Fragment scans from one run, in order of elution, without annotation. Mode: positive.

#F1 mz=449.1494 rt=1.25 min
146.0611 : 19
159.0904 : 4
188.0709 : 100
189.0751 : 15
205.0983 : 17

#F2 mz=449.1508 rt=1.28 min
144.0800 : 6
146.0592 : 15
147.0625 : 3
159.0933 : 3
188.0711 : 100
189.0749 : 11
205.0976 : 18

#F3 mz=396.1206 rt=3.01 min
172.0879 : 16
216.0767 : 10
243.0883 : 100
244.0910 : 17
317.0556 : 10
331.0708 : 12
335.0670 : 35
349.0820 : 49
355.0744 : 9
359.0664 : 24
373.0828 : 24
377.1456 : 61
378.1505 : 13
391.0944 : 15

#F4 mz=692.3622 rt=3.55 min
157.1343 : 82
166.0861 : 19
185.1286 : 100
237.1242 : 28
244.0934 : 31
272.1249 : 68
284.1981 : 21
315.1670 : 15
343.1613 : 40
414.1984 : 20
456.2468 : 21
508.2426 : 35
527.2837 : 25
692.3613 : 26

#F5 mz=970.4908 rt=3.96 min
227.1028 : 27
229.1559 : 9
286.1729 : 14
423.2259 : 24
480.2444 : 11
482.2976 : 100
483.3007 : 36
489.1997 : 9
685.3186 : 20
708.3939 : 44
709.4000 : 15
742.3374 : 13
743.3445 : 8
970.4921 : 77

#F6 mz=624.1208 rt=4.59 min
323.0533 : 42
324.0569 : 7
477.9908 : 3
540.0078 : 10
622.0299 : 100

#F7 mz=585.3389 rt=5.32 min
115.0403 : 5
123.1169 : 24
124.1199 : 5
159.0677 : 8
176.0927 : 6
202.1075 : 9
216.1236 : 100
217.1282 : 15
242.1408 : 8
298.2046 : 5
324.2173 : 9
371.2180 : 26
389.2870 : 5
585.3410 : 39

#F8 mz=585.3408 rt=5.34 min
123.1172 : 10
124.0393 : 4
159.0644 : 11
176.0941 : 4
184.0776 : 4
216.1239 : 100
217.1267 : 12
242.1405 : 4
298.2023 : 4
324.2127 : 3
371.2186 : 9
389.2857 : 7
390.2901 : 4
585.3345 : 22

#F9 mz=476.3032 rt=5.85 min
134.0609 : 24
152.0709 : 100
153.0741 : 13
184.0745 : 7
476.2964 : 5

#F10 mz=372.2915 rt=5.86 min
148.1160 : 3
193.1096 : 6
194.1169 : 3
202.1600 : 10
206.1197 : 3
220.1355 : 5
246.1489 : 3
247.1590 : 17
248.1659 : 3
372.2905 : 100

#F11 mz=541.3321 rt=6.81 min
86.0979 : 6
104.1076 : 41
146.9828 : 17
184.0744 : 4
339.2904 : 18
485.2665 : 100
486.2682 : 16
504.3479 : 8
541.3321 : 4

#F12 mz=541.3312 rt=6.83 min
86.0952 : 10
104.1080 : 38
146.9830 : 24
184.0757 : 12
242.2893 : 9
339.2924 : 19
340.3030 : 4
375.3083 : 6
475.2152 : 4
485.2661 : 100
486.2684 : 21
487.2710 : 4
504.3489 : 4
539.3331 : 8

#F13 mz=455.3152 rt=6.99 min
81.0705 : 2
140.0760 : 2
147.1166 : 1
159.1182 : 2
175.1476 : 1
179.0683 : 35
180.0694 : 4
184.0760 : 4
281.1128 : 2
395.2918 : 1
411.2860 : 2
452.3555 : 2
453.3560 : 2
455.3172 : 100

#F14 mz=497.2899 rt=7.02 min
104.1118 : 3
184.0744 : 21
229.0840 : 3
311.2589 : 2
313.2748 : 3
325.2166 : 12
326.2174 : 3
353.2121 : 13
354.2181 : 2
371.2211 : 49
372.2234 : 13
373.2296 : 2
495.2815 : 2
497.2895 : 100

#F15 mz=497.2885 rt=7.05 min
104.1070 : 6
124.9989 : 11
136.0418 : 5
184.0741 : 100
185.0780 : 13
311.2658 : 8
313.2765 : 7
325.2186 : 5
371.2224 : 10
387.2260 : 6
494.3316 : 8
495.2730 : 13
495.3295 : 7
497.2905 : 29

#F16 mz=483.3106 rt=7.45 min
141.0164 : 6
163.0746 : 15
263.1278 : 6
264.1314 : 9
310.1278 : 4
423.2507 : 14
424.2481 : 4
437.3069 : 11
438.3132 : 5
451.2841 : 4
465.2997 : 7
480.2710 : 4
481.2949 : 100
483.3097 : 42

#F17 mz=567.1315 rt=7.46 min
124.0395 : 7
184.0748 : 100
201.0548 : 8
229.0497 : 6
257.0458 : 6
295.0613 : 8
461.1048 : 10
462.1062 : 6
505.0961 : 48
506.0991 : 24
507.1054 : 6
509.1219 : 9
537.1219 : 23
538.1281 : 9

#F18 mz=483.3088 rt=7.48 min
145.1044 : 4
201.0934 : 3
339.2994 : 6
340.2938 : 5
423.2511 : 3
445.2780 : 3
463.2810 : 9
465.3021 : 4
481.2183 : 4
481.2958 : 100
483.3100 : 29

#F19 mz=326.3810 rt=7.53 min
107.0870 : 1
121.1006 : 2
135.1168 : 2
184.2068 : 2
186.2235 : 22
187.2274 : 3
219.2164 : 1
298.3143 : 1
326.3804 : 100

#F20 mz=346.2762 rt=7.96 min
126.0554 : 8
149.0970 : 4
163.1227 : 4
190.1201 : 5
314.2512 : 10
346.2767 : 100

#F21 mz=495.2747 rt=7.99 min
184.0753 : 6
251.0483 : 31
252.0525 : 4
307.1110 : 59
308.1152 : 16
363.1747 : 100
364.1779 : 33
369.2046 : 12
419.2375 : 23
420.2405 : 12
441.2191 : 26
475.3011 : 4
476.3102 : 6
493.3835 : 7

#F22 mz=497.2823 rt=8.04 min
184.0761 : 8
197.0810 : 3
285.1121 : 2
308.1167 : 2
309.1241 : 3
311.2582 : 2
365.1779 : 2
389.2281 : 4
441.2225 : 21
442.2243 : 6
494.3409 : 2
494.3907 : 3
495.3078 : 4
497.2824 : 100

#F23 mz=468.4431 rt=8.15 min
102.0922 : 11
123.1177 : 4
311.2966 : 50
312.3002 : 11
328.3234 : 19
329.3310 : 3
368.3554 : 100
369.3586 : 26
412.3805 : 3
468.4438 : 66

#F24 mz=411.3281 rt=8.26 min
69.0709 : 65
107.0858 : 69
109.1016 : 64
131.0879 : 53
135.1167 : 81
137.1321 : 50
157.1016 : 76
159.1182 : 50
173.0960 : 100
249.1653 : 51
375.3125 : 61
393.3174 : 51
409.3193 : 72
411.3300 : 53

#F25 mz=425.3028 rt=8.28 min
69.0708 : 59
121.1017 : 66
131.0882 : 56
133.1022 : 61
145.1019 : 100
161.0965 : 63
175.0746 : 57
175.1129 : 54
189.0924 : 68
199.1486 : 64
204.0666 : 79
265.1583 : 76
283.1714 : 63
407.2943 : 76

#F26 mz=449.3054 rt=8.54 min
132.0556 : 5
184.0758 : 6
283.2647 : 32
284.2726 : 2
338.2265 : 7
339.2290 : 7
356.2320 : 5
406.3143 : 9
407.3147 : 2
446.2819 : 3
446.3801 : 7
447.2904 : 34
447.3852 : 2
449.3049 : 100

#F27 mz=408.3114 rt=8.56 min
145.1034 : 11
173.0975 : 100
174.0988 : 6
175.1129 : 18
187.1124 : 6
191.1082 : 96
213.1302 : 7
215.1447 : 10
250.1784 : 10
269.1909 : 5
283.2636 : 27
284.2690 : 8
391.3015 : 5
393.3158 : 17

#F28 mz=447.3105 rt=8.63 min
147.0858 : 1
152.0715 : 2
165.0530 : 15
166.0590 : 2
183.0643 : 4
184.0762 : 3
306.2233 : 1
339.2306 : 1
427.3196 : 1
444.3036 : 1
444.3631 : 1
445.2777 : 1
445.3314 : 1
447.3103 : 100

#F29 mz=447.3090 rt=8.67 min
95.0874 : 40
107.0861 : 33
152.0725 : 30
184.0754 : 100
306.2267 : 72
321.2521 : 48
339.2365 : 31
356.2368 : 55
432.2670 : 43
445.2810 : 50
445.3246 : 37

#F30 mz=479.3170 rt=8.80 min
152.0763 : 12
243.1735 : 8
355.2285 : 24
356.2308 : 10
357.2397 : 28
358.2433 : 9
403.2089 : 19
419.2941 : 30
420.3024 : 14
447.2931 : 92
448.2952 : 26
477.3402 : 11
477.3869 : 8
479.3167 : 100

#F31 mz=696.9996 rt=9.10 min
115.0745 : 45
117.0912 : 100
175.1332 : 82
184.0732 : 47
186.1245 : 44
233.1749 : 51
313.1990 : 34
331.2071 : 41
389.2517 : 71
447.2962 : 68
505.3356 : 69
563.3745 : 38
621.4183 : 40
679.4647 : 37

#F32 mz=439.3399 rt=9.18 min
107.0847 : 1
119.0869 : 1
121.1034 : 1
189.1623 : 1
242.2841 : 1
313.3007 : 1
315.2346 : 3
437.3313 : 1
439.3407 : 100

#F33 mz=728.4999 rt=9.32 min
117.0908 : 5
157.1039 : 4
157.1211 : 3
175.1341 : 5
184.0734 : 8
186.1230 : 4
331.2099 : 3
389.2511 : 8
447.2936 : 9
505.3345 : 9
563.3769 : 7
621.4174 : 6
679.4581 : 4
728.4999 : 100

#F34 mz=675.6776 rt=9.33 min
97.1018 : 5
111.1171 : 4
114.0914 : 4
128.1074 : 4
135.1172 : 4
142.1233 : 4
149.1330 : 4
184.0741 : 83
185.0771 : 4
303.3055 : 12
321.3164 : 23
322.3202 : 6
338.3428 : 100
339.3461 : 24

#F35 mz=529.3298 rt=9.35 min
204.0397 : 2
205.0457 : 2
227.0305 : 2
241.0488 : 5
242.0549 : 19
243.0620 : 6
256.0710 : 9
257.0774 : 3
324.1327 : 2
361.1572 : 2
417.2197 : 3
526.3917 : 4
527.3895 : 2
529.3295 : 100

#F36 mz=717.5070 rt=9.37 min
99.0817 : 8
115.0749 : 16
117.0908 : 16
146.9819 : 13
157.1222 : 8
175.1339 : 11
184.0740 : 100
185.0773 : 8
389.2509 : 14
445.2706 : 7
447.2921 : 18
505.3350 : 18
563.3738 : 9
679.4622 : 8

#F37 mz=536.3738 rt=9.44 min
107.0858 : 3
124.0396 : 100
125.0429 : 6
159.1174 : 5
189.1283 : 14
251.1803 : 3
253.1951 : 8
269.1917 : 5
271.2063 : 16
272.2105 : 3
289.2192 : 4
377.3214 : 7
395.3309 : 6

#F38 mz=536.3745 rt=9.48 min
124.0396 : 100
125.0412 : 9
171.1163 : 7
189.1277 : 10
211.1511 : 3
251.1811 : 5
253.2003 : 6
269.1906 : 4
271.2056 : 14
272.2071 : 5
377.3205 : 16
395.3281 : 11

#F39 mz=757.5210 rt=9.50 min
184.0738 : 100
185.0771 : 4
757.5204 : 32

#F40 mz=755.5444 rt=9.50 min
117.0912 : 7
157.1228 : 3
175.1330 : 4
184.0737 : 100
186.1248 : 3
233.1738 : 3
389.2514 : 5
447.2934 : 7
505.3346 : 6
563.3763 : 5
621.4197 : 5
679.4603 : 4
737.5035 : 3

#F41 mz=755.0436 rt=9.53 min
117.0910 : 12
157.1212 : 5
175.1340 : 9
184.0740 : 100
186.1242 : 7
233.1752 : 7
331.2076 : 5
389.2513 : 11
447.2917 : 13
505.3353 : 11
563.3765 : 12
621.4197 : 9
679.4612 : 7
737.5037 : 6

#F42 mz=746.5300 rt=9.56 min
115.0759 : 4
117.0920 : 10
157.1228 : 5
175.1333 : 9
184.0735 : 100
185.0777 : 6
233.1757 : 4
389.2517 : 6
447.2931 : 7
505.3356 : 7
563.3759 : 6
621.4186 : 5
679.4615 : 4
746.5307 : 5

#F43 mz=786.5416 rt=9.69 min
117.0915 : 6
146.9825 : 9
175.1331 : 5
184.0740 : 27
186.1241 : 5
389.2509 : 7
447.2938 : 10
505.3358 : 9
563.3746 : 8
621.4188 : 7
679.4600 : 6
724.4976 : 5
783.5737 : 9
786.5430 : 100

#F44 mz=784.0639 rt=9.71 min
117.0912 : 37
146.9819 : 52
175.1335 : 27
184.0737 : 100
389.2512 : 28
447.2927 : 35
505.3347 : 36
563.3740 : 33
577.5187 : 22
599.5015 : 34
621.4183 : 29
679.4611 : 22
723.4927 : 40
737.5004 : 22

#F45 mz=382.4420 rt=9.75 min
256.1713 : 3
382.4415 : 100

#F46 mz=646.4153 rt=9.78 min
184.0729 : 28
257.0785 : 22
409.1981 : 47
410.2038 : 16
425.2325 : 14
477.2628 : 100
478.2629 : 17
545.3226 : 37
613.3862 : 32
614.3916 : 15
627.4037 : 67
628.4097 : 31
643.4001 : 24
646.4171 : 55

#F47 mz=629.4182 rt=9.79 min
477.3002 : 2
545.3680 : 3
546.3580 : 1
611.4061 : 3
627.3987 : 2
629.4180 : 100

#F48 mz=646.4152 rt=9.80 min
184.0744 : 16
218.0554 : 5
257.0796 : 8
383.1867 : 11
409.1999 : 100
410.2022 : 24
491.2706 : 6
613.3834 : 14
614.3964 : 7
627.4009 : 31
628.4051 : 11
643.3998 : 18
644.4008 : 10
646.4151 : 19

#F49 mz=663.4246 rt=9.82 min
95.0861 : 5
135.1163 : 5
184.0741 : 6
211.2070 : 8
237.2223 : 6
521.4567 : 100
522.4595 : 35
523.4648 : 8
569.3959 : 44
570.4012 : 17
645.4108 : 10
646.4193 : 5
661.4087 : 32
663.4216 : 14

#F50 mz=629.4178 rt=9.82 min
311.2644 : 1
409.2368 : 2
410.2376 : 2
601.3829 : 2
626.3954 : 1
627.3679 : 1
629.4183 : 100

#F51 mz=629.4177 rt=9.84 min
109.1015 : 1
159.1179 : 1
197.0826 : 1
198.0811 : 1
257.0839 : 1
273.1239 : 1
409.2368 : 1
573.3968 : 1
601.3837 : 1
611.4122 : 1
612.4034 : 1
627.3804 : 1
627.4474 : 1
629.4177 : 100

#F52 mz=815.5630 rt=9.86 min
117.0911 : 6
157.1053 : 5
175.1324 : 6
184.0748 : 5
186.1242 : 7
233.1745 : 4
389.2516 : 7
447.2933 : 9
505.3346 : 9
563.3776 : 9
621.4167 : 9
679.4611 : 8
737.5034 : 7
815.5627 : 100

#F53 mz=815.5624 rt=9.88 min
117.0908 : 8
157.1043 : 4
157.1209 : 3
175.1331 : 5
186.1241 : 5
389.2506 : 7
447.2921 : 9
505.3333 : 10
563.3775 : 8
621.4180 : 9
679.4601 : 8
737.5013 : 5
795.5402 : 4
815.5624 : 100

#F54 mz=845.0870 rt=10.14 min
117.0913 : 9
157.1043 : 8
175.1339 : 9
186.1255 : 7
244.1650 : 5
389.2510 : 10
447.2938 : 13
505.3371 : 13
506.3439 : 5
563.3770 : 12
621.4135 : 9
679.4597 : 11
737.5013 : 8
845.0862 : 100

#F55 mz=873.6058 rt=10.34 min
99.0815 : 5
117.0907 : 9
157.1032 : 5
175.1330 : 8
186.1250 : 7
389.2518 : 6
447.2931 : 10
505.3353 : 8
563.3760 : 10
621.4150 : 9
679.4601 : 10
737.5045 : 7
795.5485 : 7
873.6046 : 100

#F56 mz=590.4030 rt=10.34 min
117.0895 : 3
175.1310 : 4
186.1247 : 4
371.2350 : 3
380.2510 : 3
389.2510 : 5
447.2999 : 5
505.3312 : 9
563.3724 : 6
590.4016 : 100

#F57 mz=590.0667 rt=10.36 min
99.0808 : 4
117.0910 : 3
313.1960 : 4
331.2149 : 3
389.2497 : 6
409.2688 : 4
447.2938 : 9
467.3110 : 4
467.8112 : 4
505.3321 : 6
525.8610 : 3
530.3969 : 4
563.3717 : 3
590.0654 : 100

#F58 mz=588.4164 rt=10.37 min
117.0932 : 67
331.2099 : 48
389.2464 : 72
447.2957 : 100
467.3121 : 42
496.3278 : 44
505.3395 : 72
563.3762 : 80

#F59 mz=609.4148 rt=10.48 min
117.0892 : 6
175.1331 : 3
371.2469 : 3
380.2454 : 4
380.7494 : 4
389.2535 : 4
409.2701 : 3
438.2873 : 5
438.7920 : 3
447.2947 : 7
496.3323 : 3
505.3319 : 7
563.3681 : 6
609.4141 : 100

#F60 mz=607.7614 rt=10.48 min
157.1057 : 29
175.1342 : 53
371.2435 : 40
380.2497 : 28
380.7484 : 44
389.2488 : 93
409.2705 : 47
438.2837 : 52
447.2933 : 78
448.3092 : 37
467.3278 : 27
496.3370 : 43
505.3354 : 100
563.3751 : 39

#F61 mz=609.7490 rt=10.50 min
117.0929 : 4
157.1040 : 3
175.1329 : 3
371.2402 : 3
380.2490 : 3
389.2514 : 8
438.2866 : 4
438.7910 : 3
447.2935 : 9
496.3307 : 4
505.3381 : 4
525.3538 : 3
563.3755 : 5
609.7505 : 100

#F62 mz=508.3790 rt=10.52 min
230.1190 : 13
274.1448 : 6
288.1584 : 3
383.2457 : 7
384.2494 : 5
438.2993 : 11
476.3542 : 14
477.3593 : 92
478.3628 : 36
479.3685 : 6
490.3671 : 4
506.3464 : 11
508.3788 : 100

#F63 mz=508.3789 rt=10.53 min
230.1176 : 10
274.1440 : 7
288.1598 : 5
382.2401 : 3
383.2479 : 8
384.2517 : 6
438.3008 : 9
439.3023 : 3
476.3527 : 13
477.3599 : 84
478.3618 : 32
479.3684 : 6
506.3473 : 9
508.3790 : 100

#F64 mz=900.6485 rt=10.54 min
99.0817 : 54
117.0919 : 82
157.1225 : 53
175.1310 : 78
215.1462 : 43
233.1762 : 72
389.2531 : 42
447.2919 : 84
505.3372 : 77
563.3772 : 79
621.4148 : 100
679.4658 : 93
680.4617 : 41
737.4958 : 67

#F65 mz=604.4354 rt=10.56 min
117.0904 : 16
380.2453 : 19
389.2541 : 26
409.2681 : 43
409.7718 : 19
438.2897 : 29
447.2932 : 38
467.3072 : 23
496.3378 : 20
505.3354 : 22
563.3789 : 18
572.4080 : 42
573.4144 : 22
604.4357 : 100

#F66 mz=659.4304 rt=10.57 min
179.0338 : 5
244.0719 : 5
287.0916 : 7
585.3915 : 100
586.3961 : 46
587.3970 : 11
629.4287 : 4
659.4323 : 16

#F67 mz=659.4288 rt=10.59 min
287.0881 : 7
585.3892 : 100
586.3966 : 33
587.3969 : 21
659.4246 : 18

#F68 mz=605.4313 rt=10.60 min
117.0906 : 66
313.1985 : 67
380.2472 : 71
380.7478 : 45
389.2488 : 100
409.2664 : 89
438.2872 : 91
438.7905 : 64
447.2933 : 99
467.3120 : 73
467.8106 : 49
496.3314 : 62
505.3362 : 94
563.3763 : 52

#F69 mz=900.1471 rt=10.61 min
99.0806 : 61
117.0909 : 79
157.1204 : 52
175.1323 : 100
186.1234 : 55
233.1749 : 51
447.2914 : 77
505.3321 : 54
563.3735 : 51
621.4183 : 75
679.4625 : 78
737.5050 : 71
795.5410 : 64
853.5892 : 49

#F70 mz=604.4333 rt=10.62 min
117.0916 : 41
186.1229 : 36
351.2254 : 56
380.2476 : 65
389.2512 : 79
409.2684 : 88
438.2901 : 76
438.7925 : 44
447.2907 : 100
467.3090 : 82
496.3344 : 40
505.3341 : 80
563.3752 : 46
604.4359 : 73

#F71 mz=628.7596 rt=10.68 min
117.0923 : 3
313.1996 : 3
389.2506 : 4
409.2680 : 6
438.2869 : 4
438.7894 : 3
447.2917 : 7
467.3140 : 3
467.8152 : 3
505.3326 : 7
525.3492 : 3
563.3786 : 6
621.4174 : 4
628.7599 : 100

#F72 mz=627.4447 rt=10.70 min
117.0909 : 54
331.2132 : 44
371.2385 : 39
389.2517 : 100
409.2663 : 61
438.2906 : 37
438.7920 : 37
447.2953 : 95
467.3107 : 70
495.2599 : 36
505.3346 : 78
506.3387 : 33
563.3768 : 45
621.4170 : 71

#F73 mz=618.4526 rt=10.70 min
204.1029 : 7
250.1078 : 12
278.1380 : 18
380.2466 : 6
409.2654 : 6
438.2894 : 7
447.2950 : 12
505.3354 : 10
540.0038 : 7
554.3970 : 7
572.4108 : 75
573.4116 : 25
574.4175 : 10
618.4517 : 100

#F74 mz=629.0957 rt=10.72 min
117.0908 : 4
331.2144 : 3
380.2488 : 3
389.2513 : 6
409.2664 : 4
438.2939 : 4
447.2923 : 7
467.3070 : 3
496.3300 : 2
496.8315 : 2
505.3355 : 4
563.3752 : 4
621.4177 : 6
629.0962 : 100

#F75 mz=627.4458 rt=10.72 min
117.0916 : 56
157.1052 : 39
313.1949 : 38
380.2482 : 61
389.2520 : 78
409.2682 : 65
438.2864 : 59
447.2913 : 90
448.2980 : 47
467.3097 : 39
496.8322 : 41
505.3333 : 100
563.3791 : 85
621.4189 : 79

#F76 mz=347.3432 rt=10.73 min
123.0928 : 27
137.1067 : 10
332.3188 : 4
347.3424 : 100

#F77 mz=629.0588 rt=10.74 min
117.0842 : 4
331.1903 : 3
371.2198 : 2
380.2236 : 3
389.2270 : 5
409.2452 : 3
438.2640 : 4
447.2657 : 7
448.2678 : 2
467.2815 : 5
505.3068 : 5
563.3421 : 4
621.3813 : 5
629.0585 : 100

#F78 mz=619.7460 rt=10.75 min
117.0838 : 54
175.1233 : 36
313.1792 : 32
351.2066 : 42
380.2236 : 50
389.2275 : 69
409.2425 : 67
438.2621 : 71
447.2654 : 100
467.2806 : 59
496.3016 : 29
505.3051 : 48
563.3437 : 43
572.3767 : 29

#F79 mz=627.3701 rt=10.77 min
117.0765 : 40
186.1025 : 37
313.1631 : 34
351.1845 : 39
380.2009 : 54
389.2050 : 90
409.2198 : 58
409.7241 : 33
438.2364 : 77
447.2392 : 100
467.2525 : 51
505.2737 : 95
563.3106 : 79
621.3459 : 89

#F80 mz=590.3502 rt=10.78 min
81.0605 : 10
196.0362 : 28
218.0559 : 31
236.0637 : 48
248.0626 : 18
250.0780 : 100
251.0807 : 17
262.0767 : 21
276.0909 : 9
304.1156 : 11
318.1320 : 22
330.1335 : 12
386.1886 : 10
590.3491 : 93

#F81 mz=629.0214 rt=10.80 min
117.0773 : 3
351.1833 : 2
380.2016 : 4
389.2059 : 5
409.2199 : 4
438.2364 : 4
447.2399 : 6
467.2525 : 3
496.2714 : 3
505.2751 : 5
563.3088 : 4
621.3446 : 5
622.3474 : 2
629.0207 : 100

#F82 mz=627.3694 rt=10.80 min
117.0775 : 48
313.1621 : 34
331.1697 : 35
380.2020 : 57
389.2049 : 95
409.2192 : 68
438.2372 : 75
438.7370 : 34
447.2398 : 100
467.2540 : 59
496.2731 : 45
505.2749 : 99
563.3093 : 77
621.3455 : 89

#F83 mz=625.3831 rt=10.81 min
117.0778 : 52
380.2015 : 54
389.2055 : 79
409.2186 : 66
438.2375 : 70
438.7390 : 36
447.2394 : 100
467.2541 : 58
467.7573 : 37
496.2711 : 49
505.2751 : 73
563.3110 : 73
621.3450 : 78
621.9554 : 71

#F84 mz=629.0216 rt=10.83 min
117.0770 : 3
371.1979 : 2
380.2004 : 3
389.2036 : 5
409.2185 : 3
438.2379 : 3
447.2393 : 5
467.2560 : 3
496.2713 : 2
505.2744 : 5
563.3108 : 4
621.3431 : 5
622.3481 : 2
629.0214 : 100

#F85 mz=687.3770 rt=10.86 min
237.1932 : 5
258.0564 : 10
311.2230 : 4
547.4089 : 57
548.4084 : 17
549.4146 : 4
571.3392 : 5
599.3358 : 100
600.2710 : 4
600.3398 : 49
601.3431 : 9
643.3513 : 3
687.3782 : 20

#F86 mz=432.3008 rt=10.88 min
292.1501 : 2
294.1692 : 3
309.1912 : 3
365.0867 : 2
416.2733 : 2
429.3000 : 2
430.2993 : 2
432.3007 : 100

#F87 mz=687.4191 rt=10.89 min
121.0921 : 4
193.0343 : 5
237.2063 : 5
258.0738 : 10
276.0795 : 4
311.2375 : 4
547.3583 : 4
547.4411 : 56
548.4398 : 22
549.4476 : 3
599.3706 : 100
600.3766 : 36
601.3751 : 11
687.4206 : 18

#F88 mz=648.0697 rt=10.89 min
117.0836 : 4
184.0613 : 3
186.1157 : 3
380.2219 : 3
438.2563 : 3
447.2659 : 6
467.2737 : 3
496.3036 : 4
505.3004 : 5
563.3488 : 5
621.3758 : 4
628.7205 : 6
629.0604 : 4
648.0703 : 100

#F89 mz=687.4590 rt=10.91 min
193.0478 : 3
258.0872 : 9
276.0966 : 4
547.4709 : 16
548.4718 : 5
599.4066 : 100
600.4108 : 47
601.4106 : 10
687.4595 : 13

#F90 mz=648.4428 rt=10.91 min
117.0909 : 3
175.1336 : 3
380.2451 : 2
389.2484 : 4
409.2660 : 5
438.2878 : 7
447.2942 : 5
467.3114 : 3
496.3297 : 3
505.3345 : 4
563.3740 : 4
621.4178 : 5
629.0927 : 3
648.4429 : 100

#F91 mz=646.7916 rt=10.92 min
117.0922 : 48
175.1341 : 60
380.2451 : 52
389.2482 : 49
409.2669 : 44
438.2844 : 61
438.7923 : 42
447.2935 : 100
467.3104 : 48
496.3280 : 31
505.3371 : 53
525.3560 : 30
563.3740 : 63
621.4172 : 71

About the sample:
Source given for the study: food metagenome
Mass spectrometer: maXis
Preparation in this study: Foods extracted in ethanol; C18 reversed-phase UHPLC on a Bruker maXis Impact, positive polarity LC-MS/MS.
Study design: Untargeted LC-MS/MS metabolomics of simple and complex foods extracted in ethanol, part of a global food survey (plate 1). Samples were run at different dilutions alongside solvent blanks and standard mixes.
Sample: method: C18 RP-UHPLC, positive mode, maXis Impact; extract: ethanol; material: food; dose: 1x dilution
Study: FOOD Project - Plate 1
Accession: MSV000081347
